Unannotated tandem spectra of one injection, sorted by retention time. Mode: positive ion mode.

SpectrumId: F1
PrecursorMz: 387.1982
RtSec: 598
mz_values: [387.1989,385.2926,385.2559,385.1999,341.7737,304.0771,218.9202,216.9179,208.1109,201.0482,193.0814,184.9853,90.9769,82.9448]
intensity_values: [999,148,190,66,50,45,48,114,53,69,50,42,55,69]

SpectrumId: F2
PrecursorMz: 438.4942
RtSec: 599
mz_values: [436.1817,378.2277,371.1679,370.9487,333.2350,308.2205,305.0889,303.1269,302.9874,301.2150,270.3122,269.2131,259.0002,258.0070,243.1157,233.0055,226.9507,214.2599,203.1239,190.9048,158.9551,90.9740,85.1011]
intensity_values: [461,563,410,641,487,487,666,666,487,538,614,743,666,461,999,461,436,743,487,666,589,691,487]

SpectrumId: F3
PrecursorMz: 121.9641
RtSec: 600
mz_values: [121.9649,115.7309]
intensity_values: [999,21]

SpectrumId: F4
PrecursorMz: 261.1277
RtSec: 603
mz_values: [229.1470,221.1747,202.0523,201.1294,198.9899,161.1103,156.0165,123.9816]
intensity_values: [470,705,675,999,617,500,675,852]

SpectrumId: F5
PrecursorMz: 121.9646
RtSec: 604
mz_values: [121.9663,103.9546]
intensity_values: [999,28]

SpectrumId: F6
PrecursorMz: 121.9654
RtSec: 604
mz_values: [121.9661,107.9605,81.9274]
intensity_values: [999,18,25]

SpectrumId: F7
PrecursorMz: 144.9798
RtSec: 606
mz_values: [144.9807,131.9603,123.9656,121.9654]
intensity_values: [331,132,25,999]

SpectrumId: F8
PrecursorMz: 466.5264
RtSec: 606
mz_values: [417.8674,417.2478,400.9891,396.9448,383.1198,361.3109,351.3383,328.9595,276.9446,267.1539,243.1203,241.7777,240.1145,239.1518,228.9522,226.9495,191.9126,171.1362,170.0241,147.1146,144.0783,133.0829,115.8854,106.9661,81.0700]
intensity_values: [367,571,489,367,388,999,755,551,469,469,428,632,449,510,428,489,489,510,388,510,510,571,693,367,469]

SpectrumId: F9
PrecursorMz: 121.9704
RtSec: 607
mz_values: [98.9516,80.9360]
intensity_values: [999,908]

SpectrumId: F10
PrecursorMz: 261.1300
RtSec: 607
mz_values: [261.1281,206.1223,184.8821,164.0982,163.0304,90.9761]
intensity_values: [999,60,52,103,76,109]

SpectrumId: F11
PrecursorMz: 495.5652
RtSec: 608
mz_values: [495.5681,493.5432,493.2022,492.8900,492.5698,492.5404,470.9321,455.1900,454.3611,453.3318,438.2600,435.2442,431.2801,426.9959,426.9284,421.7380,369.2358,362.9253,352.1765,290.9499,277.7835,273.3089,268.2918,259.1340,235.1613,233.0256,226.9521,216.9167,175.1460,159.0729,158.9618,148.0082,113.1356,90.9760,87.0434,85.0691]
intensity_values: [999,68,44,35,27,26,41,27,42,36,36,56,30,30,35,27,38,72,29,35,29,24,24,56,35,63,38,30,50,38,110,44,47,26,48,41]

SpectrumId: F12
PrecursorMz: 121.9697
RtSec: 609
mz_values: [103.9537]
intensity_values: [999]

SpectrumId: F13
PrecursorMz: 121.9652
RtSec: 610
mz_values: [122.0975,122.0712,121.9663]
intensity_values: [64,28,999]

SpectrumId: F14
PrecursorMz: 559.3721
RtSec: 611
mz_values: [559.3798,557.5003,557.3934,556.4333,556.3786,543.1637,536.8445,525.0208,515.3461,515.3111,515.0255,512.9719,490.0050,481.2315,457.2781,429.2773,411.2686,399.2376,395.0761,380.1378,377.2108,322.9856,320.0085,301.0258,291.0956,286.8057,281.2780,266.0263,231.0745,226.9505,216.9226,205.9118,190.0134,157.1234,101.0955,87.0440]
intensity_values: [999,276,58,94,53,66,63,46,86,46,46,63,43,58,56,84,56,51,58,46,58,43,71,76,46,53,56,53,53,56,58,46,46,43,63,71]

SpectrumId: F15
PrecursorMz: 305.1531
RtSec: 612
mz_values: [305.1565,303.3013,303.1673,303.1396,303.1080,287.0286,258.0086,212.2350,212.2022,190.0200,178.1048,170.0299,168.0388,118.0008,91.0540]
intensity_values: [999,49,40,56,37,30,44,61,30,181,37,33,145,35,77]

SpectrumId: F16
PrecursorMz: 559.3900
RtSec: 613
mz_values: [559.3837,557.4244,557.3911,557.3588,556.9857,556.4432,550.0107,516.3001,515.3531,515.3198,493.6963,474.9891,425.9349,425.1087,420.8872,412.2810,400.2407,393.1246,352.0865,327.1443,320.9505,304.2610,300.1288,262.1677,257.1425,257.0729,253.0076,246.9264,160.9632,158.9639,157.0280,151.1458,148.0462,90.9779,87.0447,80.9469]
intensity_values: [999,87,84,84,67,90,104,67,84,127,80,77,80,80,84,84,74,70,100,110,77,67,67,90,67,87,70,74,67,130,80,87,87,84,84,107]

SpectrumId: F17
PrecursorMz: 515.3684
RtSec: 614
mz_values: [513.7303,513.5111,513.3440,507.7421,470.0015,432.3521,427.2650,375.9769,365.0003,349.1869,312.1953,311.1355,306.0010,285.1783,263.8009,245.0691,212.9923,172.1394,169.0338]
intensity_values: [463,609,926,780,828,560,439,974,414,828,560,512,999,439,731,536,487,414,780]

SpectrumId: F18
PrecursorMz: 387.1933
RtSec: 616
mz_values: [387.1991,385.2858,385.2587,384.9774,371.1934,343.1851,341.1917,341.0154,328.1505,320.1090,319.1169,284.8135,284.1519,278.1653,262.1392,255.1696,222.1084,217.1025,170.0316,121.0328,104.0045]
intensity_values: [999,156,221,67,46,39,231,46,53,48,65,55,48,51,48,53,72,58,55,79,55]

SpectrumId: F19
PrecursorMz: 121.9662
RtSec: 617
mz_values: [121.9648,107.0626,82.0543]
intensity_values: [999,32,32]

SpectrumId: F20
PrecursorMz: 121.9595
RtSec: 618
mz_values: [103.9558]
intensity_values: [999]

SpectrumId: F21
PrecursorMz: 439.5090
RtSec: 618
mz_values: [439.5082,437.2342,437.1888,421.3029,403.2305,375.0342,319.1992,306.9801,303.1193,300.9570,291.9380,287.2172,275.0878,270.9828,270.3128,239.1500,226.9451,208.9595,198.1539,177.1582,175.0735,152.9557,149.1149,142.0933,87.0433,80.9466]
intensity_values: [999,252,119,32,31,39,40,31,27,29,26,40,26,50,26,51,26,29,47,56,37,42,35,45,26,29]

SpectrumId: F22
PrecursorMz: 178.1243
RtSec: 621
mz_values: [178.1218,162.0888,119.0444,91.0556]
intensity_values: [999,69,93,95]

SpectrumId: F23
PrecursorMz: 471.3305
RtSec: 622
mz_values: [471.3295,469.4265,468.5388,468.4892,468.4197,468.2653,430.9561,387.0128,348.2288,303.0033,299.0415,284.1760,257.9963,233.0302,174.9524,171.1317,166.0925,158.9603,149.0239,133.1016,104.0067]
intensity_values: [999,128,166,57,84,60,65,81,54,60,71,52,52,90,100,49,92,73,65,65,57]

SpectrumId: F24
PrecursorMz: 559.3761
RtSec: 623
mz_values: [559.3799,557.4040,557.3640,557.3237,515.3192,512.5938,503.3262,498.2219,489.3129,457.2748,445.2951,419.2993,358.0561,356.9937,356.1559,288.9354,287.0407,284.9041,258.9598,242.2905,226.9473,179.1171,177.1165,161.0150,107.9697,90.9770,89.0592,87.0450]
intensity_values: [999,83,52,52,135,59,38,52,52,59,47,50,62,52,50,50,59,45,45,50,121,83,114,45,80,140,45,45]

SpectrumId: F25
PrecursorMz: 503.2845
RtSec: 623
mz_values: [503.2841,501.3929,501.3403,501.2132,461.1626,459.2903,457.2733,445.3120,438.1937,437.1859,414.9793,378.1364,337.0743,321.2314,313.2717,312.0419,301.0966,269.0034,204.9712,163.9823,158.9624,132.9855,105.0756]
intensity_values: [999,60,272,89,92,52,120,74,63,57,60,54,49,66,49,80,57,46,60,83,89,72,49]

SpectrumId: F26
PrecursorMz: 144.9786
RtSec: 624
mz_values: [144.9813,131.9599,123.9626,122.9677,121.9655]
intensity_values: [326,121,21,16,999]

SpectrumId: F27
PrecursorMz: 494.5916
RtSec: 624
mz_values: [492.5518,478.9658,457.8212,454.9792,453.3149,452.9865,437.1994,436.2764,414.0103,361.8606,358.9706,357.1147,326.8834,315.2438,297.0936,270.3130,269.2852,261.9082,251.0400,226.9549,175.1434,170.0285,133.9854,120.0023,98.9862,90.9764]
intensity_values: [673,391,456,369,717,565,434,521,391,586,478,673,543,673,369,369,434,391,413,869,673,478,456,369,934,999]

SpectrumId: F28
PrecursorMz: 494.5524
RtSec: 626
mz_values: [492.5440,492.4688,489.8267,476.1416,469.3820,459.8320,453.7592,453.3397,439.2068,437.2169,436.2825,427.0038,424.9397,376.2631,366.9268,364.1750,361.0010,350.9173,350.1954,313.2784,309.8099,286.3118,284.9550,283.2681,228.9991,228.0328,226.9459,216.9116,195.1205,192.9048,190.9777,190.0150,187.0379,147.0119,101.0734,90.9756]
intensity_values: [883,441,906,581,465,766,650,511,766,395,372,372,558,372,627,372,558,999,488,581,627,372,418,441,604,720,929,372,558,465,558,952,673,534,395,488]

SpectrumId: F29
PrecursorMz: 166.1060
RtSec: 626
mz_values: [150.0672,125.0765,124.0873,107.0838,86.0608,84.0432,83.0619]
intensity_values: [46,46,999,43,56,48,98]

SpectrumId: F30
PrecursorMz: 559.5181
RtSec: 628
mz_values: [559.5215,557.3759,556.4293,556.2219,542.1257,516.9930,516.3113,515.3175,514.4081,513.3749,474.9423,461.4094,457.2785,425.1835,396.2632,382.0694,379.9444,368.9868,357.2026,356.0468,348.9051,343.1192,317.3143,286.9825,226.9512,223.9693,220.0545,184.8895,183.0591,133.9773,123.1145,123.0870,87.0426]
intensity_values: [999,56,109,72,56,45,56,159,58,56,47,67,47,86,50,58,58,53,67,81,64,45,53,78,120,75,78,45,72,89,70,72,117]

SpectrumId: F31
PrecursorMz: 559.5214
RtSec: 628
mz_values: [559.5201,557.5068,557.4138,556.4991,556.4159,556.3730,529.9877,518.9621,511.7491,494.9998,491.0189,471.3380,420.2286,411.2708,399.0880,390.2248,387.9987,387.2227,369.2003,354.9736,327.8672,294.9770,288.9344,286.9536,283.1149,261.1680,258.9892,254.9784,251.2235,230.9858,217.0793,158.9579,154.9886,148.9478,125.0597,87.0455]
intensity_values: [999,97,26,24,27,26,70,59,50,34,38,32,32,28,35,27,30,31,30,24,30,42,27,35,24,28,46,26,30,27,26,26,34,32,32,27]

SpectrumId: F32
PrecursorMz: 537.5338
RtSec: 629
mz_values: [535.9426,535.3193,534.3681,520.5750,489.8049,489.2266,480.3062,478.2367,476.2909,400.0380,390.3161,381.7993,350.9935,336.1260,310.3073,309.3291,300.3093,299.3071,298.2793,283.6974,283.3042,283.2808,282.2775,281.2958,281.2436,281.2219,258.9872,216.9690,216.9194,204.9117,152.9653,148.0110,147.0163,121.0971,101.0742,82.9423]
intensity_values: [33,99,51,37,33,49,45,39,41,51,33,92,49,51,62,43,41,197,43,37,80,72,999,41,47,62,41,47,76,31,58,58,39,62,51,49]

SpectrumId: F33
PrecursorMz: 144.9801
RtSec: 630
mz_values: [144.9816,131.9614,123.9641,121.9655,103.9559]
intensity_values: [241,112,22,999,15]

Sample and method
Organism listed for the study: Homo sapiens
MS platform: maXis
Study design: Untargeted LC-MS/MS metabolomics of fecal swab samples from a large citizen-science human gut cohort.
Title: AmericanGut3K dataset
